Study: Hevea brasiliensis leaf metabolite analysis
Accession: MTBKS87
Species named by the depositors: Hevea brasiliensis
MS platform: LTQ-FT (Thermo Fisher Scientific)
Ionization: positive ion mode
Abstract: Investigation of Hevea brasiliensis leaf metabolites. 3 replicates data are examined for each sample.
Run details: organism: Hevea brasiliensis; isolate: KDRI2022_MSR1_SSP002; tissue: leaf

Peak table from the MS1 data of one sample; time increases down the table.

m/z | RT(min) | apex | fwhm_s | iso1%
504.269 | 14.86 | 7.1e3 | 18 | -
257.096 | 14.86 | 6.7e3 | 10 | -
235.181 | 14.91 | 2.4e4 | 13 | -
390.635 | 14.91 | 2.4e4 | 18 | -
265.141 | 14.91 | 2.3e4 | 21 | -
325.113 | 14.91 | 2.2e4 | 11 | -
318.865 | 14.91 | 2.2e4 | 11 | -
645.732 | 14.91 | 2.1e4 | 11 | 68
380.649 | 14.91 | 2.0e4 | 13 | -
539.183 | 14.91 | 1.9e4 | 16 | -
247.605 | 14.91 | 1.7e4 | 11 | 36
753.310 | 14.91 | 1.6e4 | 10 | -
248.113 | 14.91 | 1.5e4 | 13 | -
271.093 | 14.91 | 1.2e4 | 13 | -
258.595 | 14.91 | 1.2e4 | 13 | -
258.601 | 14.91 | 1.1e4 | 13 | -
257.093 | 14.91 | 9.5e3 | 10 | -
318.876 | 14.91 | 8.8e3 | 11 | -
856.389 | 14.91 | 6.9e3 | 16 | -
629.731 | 14.91 | 6.5e3 | 13 | -
579.183 | 14.91 | 4.5e3 | 16 | -
270.097 | 14.95 | 2.5e4 | 13 | -
204.087 | 14.95 | 2.3e4 | 13 | -
318.873 | 14.95 | 2.2e4 | 11 | -
1008.405 | 14.95 | 1.7e4 | 11 | -
512.238 | 14.95 | 1.7e4 | 10 | -
884.833 | 14.95 | 1.6e4 | 13 | 112
884.801 | 14.95 | 1.5e4 | 10 | 94
247.609 | 14.95 | 1.4e4 | 13 | -
311.119 | 14.95 | 1.3e4 | 15 | -
311.115 | 14.95 | 1.2e4 | 13 | -
248.111 | 14.95 | 1.0e4 | 11 | -
204.085 | 14.95 | 8.6e3 | 13 | -
257.347 | 14.95 | 7.6e3 | 13 | -
204.084 | 14.95 | 7.3e3 | 13 | -
405.208 | 14.95 | 6.4e3 | 23 | -
318.868 | 14.95 | 6.3e3 | 10 | -
257.098 | 14.95 | 5.5e3 | 13 | -
569.143 | 14.95 | 5.4e3 | 20 | -
522.172 | 14.95 | 5.3e3 | 18 | -
247.608 | 14.95 | 5.0e3 | 10 | -
559.181 | 14.95 | 3.7e3 | 15 | -
319.123 | 15.00 | 1.7e4 | 13 | -
638.738 | 15.00 | 1.6e4 | 14 | -
257.091 | 15.00 | 6.2e3 | 15 | -
398.626 | 15.00 | 6.0e3 | 16 | -
311.001 | 15.00 | 4.5e3 | 26 | -
287.603 | 15.00 | 4.0e3 | 20 | -
300.165 | 15.08 | 1.7e4 | 5 | -
267.086 | 15.08 | 1.1e4 | 21 | -
305.114 | 15.10 | 2.3e4 | 10 | -
305.118 | 15.10 | 1.6e4 | 10 | -
379.038 | 15.10 | 1.3e4 | 8 | -
400.053 | 15.10 | 6.1e3 | 10 | -
405.458 | 15.10 | 5.3e3 | 33 | -
300.159 | 15.13 | 5.9e3 | 12 | -
266.232 | 15.13 | 4.6e3 | 16 | -
429.136 | 15.15 | 1.0e4 | 6 | -
539.294 | 15.15 | 6.1e3 | 8 | -
320.134 | 15.18 | 1.1e4 | 10 | -
304.641 | 15.18 | 1.1e4 | 28 | -
843.456 | 15.18 | 7.1e3 | 8 | -
305.136 | 15.18 | 5.3e3 | 167 | -
608.268 | 15.18 | 3.9e3 | 21 | -
271.187 | 15.23 | 8.7e3 | 6 | -
1123.646 | 15.23 | 6.2e3 | 107 | -
429.124 | 15.23 | 5.3e3 | 11 | -
424.169 | 15.23 | 4.1e3 | 11 | -
432.148 | 15.26 | 2.5e4 | 11 | -
424.181 | 15.26 | 2.3e4 | 11 | -
427.192 | 15.26 | 2.1e4 | 10 | -
270.095 | 15.26 | 1.0e4 | 7 | -
309.004 | 15.26 | 6.5e3 | 19 | -
491.107 | 15.26 | 6.0e3 | 10 | -
432.144 | 15.26 | 4.2e3 | 11 | -
249.206 | 15.29 | 4.5e3 | 15 | -
266.233 | 15.34 | 5.9e3 | 15 | -
382.029 | 15.34 | 4.2e3 | 18 | -
1126.687 | 15.34 | 3.6e3 | 23 | -
379.039 | 15.37 | 1.8e4 | 21 | -
236.184 | 15.37 | 7.3e3 | 11 | -
425.105 | 15.37 | 6.8e3 | 11 | -
811.904 | 15.37 | 4.9e3 | 18 | -
469.354 | 15.40 | 1.7e4 | 28 | 28
304.634 | 15.40 | 9.0e3 | 29 | -
381.036 | 15.40 | 7.7e3 | 31 | -
570.325 | 15.40 | 6.1e3 | 11 | -
275.110 | 15.45 | 5.7e3 | 10 | -
405.197 | 15.48 | 4.4e3 | 92 | -
208.039 | 15.48 | 3.9e3 | 23 | -
236.184 | 15.50 | 9.5e3 | 33 | -
405.208 | 15.53 | 4.4e3 | 13 | -
515.137 | 15.56 | 5.0e3 | 8 | -
432.147 | 15.59 | 4.2e3 | 8 | -
400.127 | 15.62 | 4.9e3 | 13 | -
612.209 | 15.62 | 4.2e3 | 62 | -
271.188 | 15.64 | 1.3e4 | 33 | -
304.641 | 15.64 | 1.1e4 | 29 | -
307.994 | 15.64 | 1.1e4 | 75 | -
487.106 | 15.64 | 1.0e4 | 10 | -
380.023 | 15.64 | 9.9e3 | 57 | -
540.947 | 15.64 | 9.6e3 | 50 | -
570.325 | 15.64 | 4.8e3 | 41 | 64
553.930 | 15.64 | 4.6e3 | 25 | -
632.266 | 15.64 | 4.0e3 | 23 | -
810.941 | 15.64 | 3.9e3 | 49 | -
467.114 | 15.67 | 1.2e4 | 10 | -
553.596 | 15.67 | 9.5e3 | 33 | -
491.336 | 15.67 | 8.7e3 | 16 | 43
482.151 | 15.67 | 4.4e3 | 6 | -
405.447 | 15.67 | 4.0e3 | 63 | -
485.140 | 15.67 | 3.7e3 | 7 | -
461.097 | 15.70 | 2.1e4 | 11 | -
394.160 | 15.70 | 1.6e4 | 11 | 18
432.148 | 15.70 | 1.2e4 | 8 | -
427.193 | 15.70 | 8.5e3 | 8 | -
304.634 | 15.70 | 6.9e3 | 23 | -
753.282 | 15.70 | 6.6e3 | 7 | -
775.225 | 15.70 | 5.5e3 | 8 | -
775.249 | 15.70 | 5.3e3 | 8 | -
249.076 | 15.70 | 5.3e3 | 6 | -
461.093 | 15.70 | 4.2e3 | 13 | -
399.122 | 15.73 | 1.9e4 | 11 | -
529.084 | 15.73 | 7.8e3 | 11 | -
535.101 | 15.73 | 3.9e3 | 11 | -
1007.401 | 15.73 | 3.8e3 | 10 | -
469.354 | 15.78 | 1.3e4 | 13 | -
553.261 | 15.78 | 9.8e3 | 51 | -
275.110 | 15.78 | 4.0e3 | 10 | -
307.994 | 15.86 | 1.0e4 | 52 | -
304.641 | 15.86 | 9.6e3 | 21 | -
491.336 | 15.86 | 7.0e3 | 24 | -
812.992 | 15.86 | 4.0e3 | 24 | -
377.042 | 15.89 | 2.4e4 | 15 | -
540.612 | 15.89 | 9.3e3 | 47 | -
381.035 | 15.89 | 8.1e3 | 7 | -
311.001 | 15.89 | 4.9e3 | 50 | -
810.439 | 15.89 | 3.9e3 | 47 | 44
469.354 | 15.91 | 1.5e4 | 24 | 32
821.407 | 15.91 | 1.3e4 | 70 | 53
309.991 | 15.91 | 8.0e3 | 114 | -
715.948 | 15.91 | 7.1e3 | 11 | 95
405.208 | 15.91 | 5.6e3 | 28 | 33
405.197 | 15.91 | 4.7e3 | 39 | -
818.983 | 15.91 | 4.4e3 | 14 | -
325.089 | 15.94 | 1.0e4 | 5 | -
405.459 | 15.94 | 5.0e3 | 31 | -
305.144 | 15.94 | 3.8e3 | 10 | -
814.989 | 15.97 | 8.1e3 | 33 | 42
816.986 | 15.99 | 1.0e4 | 31 | -
627.186 | 15.99 | 4.5e3 | 8 | -
387.059 | 15.99 | 4.4e3 | 6 | -
325.082 | 16.02 | 7.2e3 | 10 | -
320.134 | 16.05 | 9.2e3 | 8 | -
382.029 | 16.10 | 3.7e3 | 20 | -
208.039 | 16.13 | 4.2e3 | 23 | -
304.635 | 16.21 | 6.0e3 | 8 | 39
443.160 | 16.21 | 4.1e3 | 8 | -
507.100 | 16.24 | 8.4e3 | 13 | -
424.181 | 16.27 | 2.4e4 | 6 | -
445.129 | 16.27 | 1.8e4 | 8 | -
304.641 | 16.27 | 1.1e4 | 23 | 22
238.082 | 16.27 | 8.1e3 | 11 | -
439.108 | 16.27 | 8.1e3 | 14 | -
309.004 | 16.27 | 7.6e3 | 37 | -
861.254 | 16.27 | 6.7e3 | 9 | -
379.154 | 16.27 | 5.9e3 | 8 | -
405.208 | 16.27 | 5.4e3 | 24 | -
778.335 | 16.29 | 1.6e4 | 8 | -
611.315 | 16.29 | 1.5e4 | 14 | 41
374.124 | 16.29 | 1.5e4 | 8 | -
365.648 | 16.29 | 1.5e4 | 6 | -
295.102 | 16.29 | 1.3e4 | 8 | -
799.283 | 16.29 | 1.0e4 | 6 | -
374.130 | 16.29 | 9.8e3 | 11 | -
783.248 | 16.29 | 7.6e3 | 6 | -
793.253 | 16.29 | 7.4e3 | 8 | 71
238.080 | 16.29 | 6.7e3 | 9 | -
429.124 | 16.29 | 6.2e3 | 9 | -
793.225 | 16.29 | 6.1e3 | 9 | -
424.169 | 16.29 | 5.7e3 | 8 | -
365.652 | 16.29 | 5.3e3 | 6 | -
359.745 | 16.29 | 5.0e3 | 14 | -
399.124 | 16.29 | 3.9e3 | 11 | -
753.241 | 16.29 | 3.9e3 | 8 | -
311.995 | 16.32 | 1.6e4 | 14 | -
679.254 | 16.32 | 1.6e4 | 8 | -
577.207 | 16.32 | 1.6e4 | 8 | -
355.160 | 16.32 | 1.5e4 | 8 | -
238.084 | 16.32 | 1.5e4 | 11 | -
963.434 | 16.32 | 1.4e4 | 8 | 55
753.278 | 16.32 | 1.4e4 | 8 | -
987.492 | 16.32 | 1.2e4 | 11 | 72
905.865 | 16.32 | 1.1e4 | 6 | -
400.131 | 16.32 | 9.0e3 | 11 | -
249.206 | 16.32 | 9.0e3 | 34 | -
525.189 | 16.32 | 8.9e3 | 6 | -
365.643 | 16.32 | 8.1e3 | 5 | -
363.160 | 16.32 | 7.3e3 | 8 | -
429.134 | 16.32 | 6.1e3 | 14 | -
